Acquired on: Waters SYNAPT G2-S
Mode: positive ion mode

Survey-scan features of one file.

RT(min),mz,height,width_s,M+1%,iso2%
18.61,430.0917,1.3e3,54,-,-
18.61,294.2065,1.1e3,289,30,-
18.61,476.3059,1.1e3,90,-,-
18.61,178.1232,8.7e2,149,-,-
18.61,520.3270,8.1e2,54,-,-
18.61,277.1911,7.9e2,78,-,-
18.61,166.1594,6.9e2,272,-,-
18.61,815.6309,5.1e2,29,-,-
18.61,164.1081,4.4e2,83,-,-
18.61,389.2533,4.3e2,44,-,-
18.61,281.1001,4.2e2,20,-,-
18.61,179.1553,4.0e2,53,-,-
18.61,430.3805,3.8e2,20,-,-
18.61,495.2623,3.5e2,37,-,-
18.69,184.1812,1.4e3,133,-,-
18.69,343.0154,9.5e2,124,-,-
18.69,789.6238,7.1e2,107,-,-
18.69,407.3360,7.1e2,338,-,-
18.69,708.1238,6.9e2,46,-,-
18.69,328.2101,6.6e2,49,-,-
18.69,615.1788,5.9e2,107,-,-
18.69,427.3888,5.8e2,313,-,-
18.69,325.2124,5.3e2,129,-,-
18.69,839.6504,4.4e2,25,-,-
18.69,335.1674,4.3e2,58,-,-
18.69,313.2751,4.2e2,41,-,-
18.69,181.1583,3.7e2,37,-,-
18.69,411.3734,3.6e2,75,-,-
18.69,180.1022,3.3e2,41,-,-
18.69,693.4610,2.9e2,32,-,-
18.75,453.2103,9.1e2,41,-,-
18.75,323.1967,7.2e2,124,-,-
18.75,195.1228,6.7e2,226,-,-
18.75,349.3301,5.3e2,119,-,-
18.75,285.2894,4.6e2,66,-,-
18.75,774.5932,4.2e2,29,-,-
18.75,773.5816,4.1e2,49,-,-
18.75,696.4442,3.7e2,34,-,-
18.83,217.1050,3.3e3,252,-,-
18.83,214.2533,1.6e3,231,-,-
18.83,210.1856,1.0e3,226,-,-
18.83,723.5005,8.0e2,37,-,-
18.83,696.6499,7.7e2,185,-,-
18.83,371.3283,6.3e2,109,-,-
18.83,813.6365,5.9e2,53,-,-
18.83,252.1948,5.5e2,29,-,-
18.83,315.1783,5.4e2,46,-,-
18.83,784.4848,5.3e2,78,-,-
18.83,343.0733,5.2e2,82,-,-
18.83,832.6777,5.1e2,32,-,-
18.83,841.6538,4.3e2,34,-,-
18.83,640.5328,4.2e2,37,-,-
18.83,782.7188,3.6e2,29,-,-
18.83,731.5287,3.4e2,42,-,-
18.89,837.2302,1.3e3,66,24,-
18.89,242.2843,1.3e3,269,-,-
18.89,237.1605,7.7e2,240,-,-
18.89,523.5996,7.3e2,116,-,-
18.89,428.3750,5.4e2,41,-,-
18.89,740.4631,5.3e2,165,-,-
18.89,308.2329,4.6e2,24,-,-
18.89,829.6485,4.6e2,32,-,-
18.89,546.3992,4.2e2,37,-,-
18.89,762.5736,3.9e2,29,-,-
18.89,801.6312,3.8e2,41,-,-
18.89,196.1694,3.6e2,41,-,-
18.95,322.2115,9.8e2,156,-,-
18.95,170.1373,8.7e2,129,-,-
18.95,342.0216,7.5e2,46,-,-
18.95,803.6547,7.2e2,49,-,-
18.95,607.3922,6.7e2,32,-,-
18.95,181.1341,4.9e2,136,-,-
18.95,846.6886,4.8e2,66,-,-
18.95,277.1956,4.5e2,24,-,-
18.95,701.4195,4.2e2,37,-,-
18.95,570.6002,3.7e2,24,-,-
18.95,297.0450,3.5e2,37,-,-
18.95,601.5179,3.5e2,25,-,-
18.95,151.1237,3.4e2,66,-,-
19.03,551.4998,1.1e3,49,-,-
19.03,167.1549,9.4e2,180,-,-
19.03,520.3366,8.5e2,75,-,-
19.03,182.1737,8.5e2,223,-,-
19.03,710.2002,8.4e2,90,-,-
19.03,665.4630,8.2e2,66,-,-
19.03,621.3952,7.9e2,95,-,-
19.03,652.4076,7.8e2,141,-,-
19.03,207.1854,6.5e2,116,-,-
19.03,393.2105,6.0e2,29,-,-
19.03,261.1972,5.9e2,58,-,-
19.03,220.1703,5.8e2,197,-,-
19.03,681.4917,5.4e2,104,-,-
19.03,436.3609,5.2e2,37,-,-
19.03,707.1154,4.4e2,37,-,-
19.03,837.6059,3.3e2,63,-,-
19.09,445.2925,6.8e2,187,-,-
19.09,835.5936,5.5e2,58,-,-
19.09,746.5573,5.5e2,78,-,-
19.09,540.4457,5.0e2,34,-,-
19.09,423.2184,4.3e2,82,-,-
19.17,286.3097,1.1e3,58,-,-
19.17,831.6873,6.4e2,32,-,-
19.17,166.1349,5.3e2,99,-,-
19.17,685.4456,4.7e2,54,-,-
19.17,521.1361,4.4e2,37,-,-
19.17,815.6225,4.0e2,25,-,-
19.17,367.1563,3.6e2,37,-,-
19.23,170.1656,1.5e3,82,-,-
19.23,343.2962,1.0e3,165,-,-
19.23,225.1963,5.1e2,71,-,-
19.23,311.2922,5.1e2,36,-,-
19.23,110.0720,4.9e2,61,-,-
19.23,153.0917,4.8e2,83,-,-
19.23,468.3866,4.8e2,75,-,-
19.23,224.1305,4.4e2,29,-,-
19.23,379.1934,4.3e2,49,-,-
19.23,372.2296,4.2e2,34,-,-
19.23,751.5228,3.8e2,49,-,-
19.31,706.1314,1.6e3,165,-,-
19.31,241.2357,1.0e3,235,-,-
19.31,307.2010,1.0e3,66,-,-
19.31,210.1575,9.6e2,37,-,-
19.31,782.1478,9.2e2,92,-,-
19.31,520.3290,7.3e2,73,-,-
19.31,298.3489,6.8e2,73,-,-
19.31,318.2790,6.5e2,153,-,-
19.31,816.6437,6.0e2,107,-,-
19.31,327.0775,5.8e2,277,-,-
19.31,848.7709,5.7e2,37,-,-
19.31,561.3663,5.2e2,104,-,-
19.31,509.3619,4.9e2,136,-,-
19.31,193.1480,4.3e2,25,-,-
19.31,324.2012,4.0e2,53,-,-
19.31,308.0249,3.8e2,58,-,-
19.37,459.2805,7.3e2,87,-,-
19.37,585.2870,6.9e2,78,-,-
19.37,454.6039,6.0e2,119,-,-
19.37,838.2363,5.6e2,65,-,-
19.37,355.2180,5.1e2,29,-,-
19.37,234.1851,5.1e2,78,-,-
19.43,139.1235,1.2e3,136,-,-
19.43,843.6634,7.5e2,17,-,-
19.43,289.1404,7.1e2,80,-,-
19.43,307.0440,6.1e2,58,-,-
19.43,690.1965,4.9e2,78,-,-
19.51,708.1285,7.1e2,173,-,-
19.51,280.1908,6.7e2,240,-,-
19.51,315.1780,5.4e2,90,-,-
19.51,401.2652,5.1e2,102,-,-
19.51,354.2849,4.9e2,54,-,-
19.51,783.1409,4.2e2,46,-,-
19.57,564.3576,8.9e2,231,-,-
19.57,347.1786,7.9e2,46,-,-
19.57,430.0872,7.6e2,104,-,-
19.57,629.3148,6.3e2,58,-,-
19.57,665.4515,6.2e2,99,-,-
19.57,326.9660,5.9e2,63,-,-
19.57,570.5955,5.6e2,111,-,-
19.57,256.2640,5.2e2,41,-,-
19.57,224.1275,4.5e2,17,-,-
19.57,224.1661,4.2e2,58,-,-
19.57,399.3582,4.1e2,104,-,-
19.57,846.6566,4.1e2,49,-,-
19.57,369.3494,4.0e2,41,-,-
19.57,260.7608,3.8e2,29,-,-
19.57,325.3278,3.8e2,87,-,-
19.57,409.2706,3.4e2,44,-,-
19.65,520.3342,9.0e2,63,-,-
19.65,787.5958,8.5e2,90,-,-
19.65,320.2951,7.1e2,173,-,-
19.65,702.4131,6.5e2,144,-,-
19.65,211.1813,5.8e2,95,-,-
19.65,213.2403,5.0e2,37,-,-
19.65,343.0172,4.7e2,41,-,-
19.65,457.2715,4.5e2,136,-,-
19.65,644.4560,4.2e2,83,-,-
19.65,763.5558,4.2e2,46,-,-
19.65,665.4216,3.9e2,32,-,-
19.65,309.1864,3.9e2,37,-,-
19.71,137.0464,7.7e2,144,-,-
19.71,685.4337,6.1e2,272,-,-
19.71,188.1277,5.7e2,49,-,-
19.71,537.4862,5.5e2,156,-,-
19.71,403.3607,5.1e2,145,-,-
19.71,304.7429,4.8e2,78,-,-
19.71,218.1087,4.5e2,83,-,-
19.71,311.2690,4.2e2,32,-,-
19.71,733.5498,4.0e2,58,-,-
19.71,796.7303,3.9e2,53,-,-
19.71,335.3417,3.7e2,58,-,-
19.71,481.6231,3.4e2,54,-,-
19.71,644.4913,3.2e2,25,-,-
19.79,845.7024,1.1e3,58,-,-
19.79,614.1731,9.4e2,20,-,-
19.79,631.1077,9.4e2,58,-,-
19.79,250.1915,9.1e2,46,-,-
19.79,483.1782,7.6e2,156,-,-
19.79,843.6892,7.5e2,54,-,-
19.79,517.3436,7.0e2,49,-,-
19.79,633.1107,6.3e2,111,-,-
